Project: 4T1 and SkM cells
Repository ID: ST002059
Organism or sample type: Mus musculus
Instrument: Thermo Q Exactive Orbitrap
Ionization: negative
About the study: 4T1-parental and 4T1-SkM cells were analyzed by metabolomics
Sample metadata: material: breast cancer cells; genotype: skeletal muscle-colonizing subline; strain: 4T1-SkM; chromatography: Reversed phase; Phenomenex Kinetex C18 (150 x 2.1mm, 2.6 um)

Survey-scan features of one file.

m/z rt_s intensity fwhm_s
226.084 207 5.7e3 4
392.320 207 4.9e3 8
115.014 207 3.7e3 6
125.899 208 1.1e4 7
159.102 208 3.8e3 7
100.003 208 3.8e3 14
164.034 208 3.1e3 6
93.008 209 4.4e4 5
589.337 209 9.5e3 17
194.047 209 5.5e3 11
397.254 209 4.6e3 39
165.040 209 4.3e3 11
128.024 209 4.2e3 7
522.392 209 3.9e3 7
145.031 209 3.0e3 8
311.169 209 8.6e4 55
135.970 209 7.7e4 47
325.184 209 7.3e4 59
126.904 209 6.4e4 42
180.033 209 5.0e4 45
701.595 209 4.9e4 41
339.200 209 4.0e4 41
297.153 209 3.4e4 42
535.408 209 2.5e4 21
236.096 209 1.8e4 39
196.024 209 1.1e4 35
594.375 209 1.1e4 43
367.215 209 8.5e3 43
293.179 209 8.4e3 10
680.550 209 7.8e3 18
306.200 209 7.7e3 20
207.012 209 6.5e3 34
861.550 209 6.0e3 13
137.985 209 5.6e3 48
513.359 209 5.5e3 34
426.187 209 4.6e3 8
221.081 209 4.1e3 13
282.252 209 3.7e3 5
144.991 209 3.6e3 7
230.986 209 3.3e3 5
